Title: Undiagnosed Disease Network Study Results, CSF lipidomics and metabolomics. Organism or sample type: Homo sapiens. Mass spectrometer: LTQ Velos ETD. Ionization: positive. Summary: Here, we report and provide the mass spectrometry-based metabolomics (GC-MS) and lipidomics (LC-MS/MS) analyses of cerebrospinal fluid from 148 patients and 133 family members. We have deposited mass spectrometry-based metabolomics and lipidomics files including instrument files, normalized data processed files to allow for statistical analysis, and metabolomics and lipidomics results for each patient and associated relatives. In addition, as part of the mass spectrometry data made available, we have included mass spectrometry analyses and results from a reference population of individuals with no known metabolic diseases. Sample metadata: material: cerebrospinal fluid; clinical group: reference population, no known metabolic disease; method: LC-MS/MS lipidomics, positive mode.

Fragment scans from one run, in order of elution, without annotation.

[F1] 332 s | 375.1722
over 30%	375.1732; 319.1101; 263.0475

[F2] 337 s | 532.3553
over 30%	487.2983; 431.2352; 375.1728
up to 5%	319.1100

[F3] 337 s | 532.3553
over 30%	487.2310
5 to 30%	431.1930

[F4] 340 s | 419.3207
over 30%	209.1259
5 to 30%	401.3350; 400.3345; 373.3497; 372.3258; 208.2404; 192.1173; 191.1149; 163.1388
up to 5%	190.1379; 162.1504

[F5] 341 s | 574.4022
over 30%	565.3861; 557.3198; 556.2510; 539.1943; 524.8531; 520.5718; 488.4361
5 to 30%	566.2435; 548.3080; 541.3484; 518.5989; 516.2811; 515.3805; 506.3172; 499.1317; 497.3698; 487.3276; 486.1347; 466.9237; 436.2538; 433.7992; 432.4411; 431.2105; 405.3194; 401.0098; 396.2278; 339.2647; 286.0276

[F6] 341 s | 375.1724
over 30%	375.1732; 319.1101; 263.0474

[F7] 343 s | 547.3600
over 30%	538.1681
5 to 30%	538.8534; 530.2971; 529.3115; 488.3575; 487.2223; 475.1533
up to 5%	485.9495; 475.9980; 431.1766

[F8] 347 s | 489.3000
over 30%	377.1786; 376.1763
5 to 30%	433.2416; 375.1685; 321.1150; 320.1138
up to 5%	466.8688; 432.2352; 390.2973; 338.1894; 307.3247; 273.7868; 245.7838; 214.0438; 210.1448; 209.0130; 189.1880; 164.9723

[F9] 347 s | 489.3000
over 30%	433.2217; 432.2378
5 to 30%	431.2549; 377.1679; 376.1518

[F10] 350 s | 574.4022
over 30%	565.2299; 557.4326; 556.3683; 539.2185
5 to 30%	520.4519; 515.2473; 514.0706; 506.3816; 497.4564; 488.2129; 487.3062; 481.3969; 444.2426; 383.3374; 373.0620; 230.0314; 195.1278
up to 5%	565.9218; 542.3122; 502.3402; 500.0013; 471.5151; 463.1926; 354.1195; 293.2480; 283.2248; 273.0150; 235.1441

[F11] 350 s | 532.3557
over 30%	431.2354; 375.1730
5 to 30%	487.2985; 403.2337; 277.2168; 233.1906; 209.1180; 177.1123; 165.0912; 121.0650
up to 5%	515.3591; 321.2430; 319.1093; 147.0810

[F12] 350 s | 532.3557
over 30%	515.3770; 487.2940
5 to 30%	431.2298
up to 5%	514.4249; 403.3265

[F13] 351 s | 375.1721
over 30%	375.1731; 319.1100; 263.0474

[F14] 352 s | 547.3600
over 30%	538.9706; 538.2076; 487.2511
5 to 30%	530.3450; 529.3573; 489.3508; 488.3699; 475.4048; 379.1755
up to 5%	541.4785; 539.6536; 528.5142; 397.3291; 175.1214

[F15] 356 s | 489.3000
over 30%	377.1785; 376.1766
5 to 30%	474.8661; 433.2434; 432.2363; 360.2111; 356.0133; 353.9057; 323.6547; 321.1172; 320.1129; 299.1957; 258.7095; 230.0624; 175.0794; 138.1289; 133.0864; 109.1407
up to 5%	179.0861

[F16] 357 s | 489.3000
over 30%	472.3253; 471.3160; 433.1988; 432.2361
5 to 30%	377.1186; 376.1590
up to 5%	489.2997; 431.3405

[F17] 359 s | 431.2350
over 30%	375.1730; 319.1100
5 to 30%	263.0473

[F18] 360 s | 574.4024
over 30%	481.0980
5 to 30%	565.8335; 539.4061; 488.3336; 487.3161; 481.9023; 473.1739
up to 5%	568.5242; 564.8477; 557.3281; 544.0072; 538.3806; 518.2578; 517.5649; 514.7855; 458.7392; 450.7630; 420.3965; 384.0230

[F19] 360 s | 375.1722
over 30%	375.1731; 319.1100; 263.0474

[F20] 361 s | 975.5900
over 30%	432.2384; 377.1783; 376.1763; 375.1731
5 to 30%	433.2429; 431.2359; 320.1123; 319.1090
up to 5%	889.1998; 884.9483; 758.0002; 584.9064; 584.6749; 520.0016; 489.3091; 487.3073; 485.1471; 469.5723; 440.7930; 319.0781; 263.0415; 109.9746; 102.9568; 96.1193

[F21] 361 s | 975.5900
over 30%	489.2808; 488.2984; 487.2865; 432.2186; 431.2391; 376.1557; 375.1438
5 to 30%	433.1751; 377.1599; 320.0899; 319.0983
up to 5%	264.0038; 263.0189

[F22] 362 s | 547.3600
over 30%	488.3566; 487.2648
5 to 30%	541.3582; 538.6443; 530.4371; 529.4736; 432.2306
up to 5%	537.7733; 528.0302; 511.5195; 503.3766; 480.9463; 471.0076; 431.3542; 430.3761; 399.1743; 313.2462

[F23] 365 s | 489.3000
over 30%	377.1788; 376.1760
5 to 30%	489.2967; 446.0174; 433.2430; 433.0939; 432.2303; 399.9959; 375.1754; 360.2099; 359.2102; 321.1163; 320.1143; 306.1928; 303.2631; 278.2201; 234.1926; 233.1896; 165.0918; 133.0860
up to 5%	470.0218; 465.0818; 356.1105; 319.1000; 210.1251; 181.8835; 173.9871; 115.1443

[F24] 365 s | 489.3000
over 30%	433.2187; 432.2976
5 to 30%	472.3299; 471.3279; 377.1388; 376.1359
up to 5%	431.2321

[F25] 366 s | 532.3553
over 30%	487.2756
5 to 30%	515.3277; 486.6611; 431.1791

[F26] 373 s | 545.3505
over 30%	545.3530; 536.8809; 528.3120; 527.3624; 491.8036; 489.0713; 487.3352; 485.1030; 478.3000
5 to 30%	529.6164; 513.1573; 510.1833; 509.0291; 501.3399; 497.2324; 486.2815; 471.2045; 469.4454; 461.2948; 457.2710; 426.6772; 405.3928; 404.1360; 382.7871; 345.0314; 315.0831; 283.1026; 230.0670

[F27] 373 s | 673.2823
over 30%	617.2198; 561.1578
5 to 30%	673.2833; 505.0947; 387.1495; 331.0865; 198.9925

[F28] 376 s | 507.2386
over 30%	414.7283; 400.0327
5 to 30%	498.8688; 490.2921; 489.3345; 449.2217; 447.2721; 406.2119; 400.7633
up to 5%	451.1488; 419.2664; 415.7253; 277.0659

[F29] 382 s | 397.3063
over 30%	379.2376; 337.2359
5 to 30%	388.8679; 380.3237; 369.2515; 361.2748; 351.4061; 339.2986; 333.3771; 323.3173; 321.1821; 319.3215; 315.3429; 309.2589; 297.1523; 295.2627; 279.2960; 271.2589; 267.2434; 265.1552; 259.2265; 255.2556; 237.2699; 221.1836; 209.1173; 123.1275
up to 5%	277.1513; 207.1551

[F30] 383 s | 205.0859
over 30%	205.0874
5 to 30%	187.0298; 171.9029; 163.1117; 159.1168; 155.8083; 149.1327; 141.0710; 135.1174; 120.0820; 120.0757; 108.1249; 103.8709

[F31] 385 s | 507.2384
over 30%	498.8318; 489.3027; 451.0043; 449.2942
5 to 30%	499.6063; 490.3612; 471.1612; 455.4842; 447.4423; 425.2813; 403.4174; 399.7477; 333.1923
up to 5%	465.9386; 462.8442; 459.4406; 457.3695; 446.4628; 445.4803; 427.1460; 419.3533; 383.2662; 376.2359; 356.2164; 351.1068; 343.2845; 248.8325; 225.0903

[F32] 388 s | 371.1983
over 30%	215.0414; 158.9631
5 to 30%	355.0609; 315.1641; 211.0882; 164.9784; 83.0443
up to 5%	353.1626

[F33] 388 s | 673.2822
over 30%	617.2200; 561.1578
5 to 30%	673.2834; 505.0949; 387.1496; 331.0865; 198.9926

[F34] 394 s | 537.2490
over 30%	528.1678; 520.2341; 519.3745; 479.2636; 477.2890; 437.0547; 433.3751
5 to 30%	528.8856; 518.6754; 504.1093; 501.3003; 493.1780; 491.4646; 481.2825; 478.4380; 475.6975; 463.3328; 459.3973; 449.1364; 439.0643; 437.8362; 428.7993; 407.2191; 363.1060; 327.1606; 310.1143; 309.2012; 281.1193

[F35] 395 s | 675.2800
over 30%	675.2822; 619.2185; 563.1559
5 to 30%	618.2243; 562.1615; 507.0927; 389.1469; 333.0838
up to 5%	561.1587; 388.1531; 200.9894

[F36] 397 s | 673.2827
over 30%	617.2203; 561.1581
5 to 30%	673.2834; 505.0951; 387.1498; 331.0867; 198.9926

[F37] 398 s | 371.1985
over 30%	353.2480; 215.0790; 159.0147
5 to 30%	354.2741; 315.1647; 311.1341; 268.2796; 259.2653; 211.2006; 165.1133
up to 5%	355.2100; 339.2569; 335.1625; 325.3112; 283.2115; 273.2676; 271.2000; 265.2516; 255.1520; 241.2576; 239.1816; 147.1374; 101.0785

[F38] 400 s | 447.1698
over 30%	392.0779; 391.0632; 336.1382; 335.0760; 272.2699; 259.0072; 209.0945
5 to 30%	431.5307; 430.4589; 429.3582; 401.3926; 280.0919; 279.0286; 271.3008; 242.1411; 241.0988; 224.0209; 223.0339; 216.1523; 215.1701; 210.0815; 193.1064; 192.0909; 191.1649; 177.0086; 159.1285; 131.0780; 129.0389

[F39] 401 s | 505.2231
over 30%	449.0324; 331.0864; 275.0237
5 to 30%	239.0473; 175.0153
up to 5%	293.0339; 141.0701

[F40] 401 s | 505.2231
over 30%	488.3557; 487.4069; 449.0444
5 to 30%	486.3788; 450.0555; 331.1519; 275.0277
up to 5%	469.3802; 447.3024; 445.2971; 434.2722; 371.0383

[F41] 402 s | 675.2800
over 30%	619.2184; 563.1557
5 to 30%	675.2824; 618.2239; 562.1612; 507.0925; 389.1466; 333.0837; 200.9895
up to 5%	561.1585; 506.0993; 388.1530; 387.1490; 332.0905; 331.0859

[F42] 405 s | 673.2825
over 30%	617.2202; 561.1580
5 to 30%	673.2834; 505.0950; 387.1496; 331.0865; 198.9926

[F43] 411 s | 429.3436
over 30%	371.2572
5 to 30%	411.2811; 401.4119; 397.4771; 393.2532; 373.1245; 369.1692; 341.0171; 318.7508
up to 5%	423.8513; 412.2979; 410.4811; 355.2050; 329.2767; 328.2667; 317.3327; 297.2192; 270.1942; 191.1349; 163.1370

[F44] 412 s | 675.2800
over 30%	619.2184; 563.1557
5 to 30%	675.2820; 618.2240; 562.1613; 507.0925; 389.1466; 333.0836; 200.9894
up to 5%	561.1588; 506.0995; 388.1530; 332.0898; 331.0865

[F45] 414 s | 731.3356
over 30%	673.3130
5 to 30%	714.4357; 713.4597; 675.3096; 479.1011
up to 5%	674.2225; 671.3016; 654.5604; 604.2398; 551.3481

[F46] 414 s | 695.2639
over 30%	639.2385
5 to 30%	640.1857; 489.1207

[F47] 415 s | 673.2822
over 30%	617.2200; 561.1579
5 to 30%	673.2831; 505.0949; 387.1496; 331.0865; 198.9925

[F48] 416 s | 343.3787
over 30%	243.2661
5 to 30%	287.3103; 186.2333

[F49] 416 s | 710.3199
over 30%	441.0116; 181.0264
5 to 30%	260.9928; 151.0158

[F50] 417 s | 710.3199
over 30%	693.3262; 441.0002
5 to 30%	692.6537

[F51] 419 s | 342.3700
over 30%	286.3167; 185.2396
5 to 30%	324.2544; 268.3185; 243.2241; 228.1696; 184.2350
up to 5%	325.3125; 300.1730; 296.2101; 282.2922; 257.0382; 123.1602; 113.1438
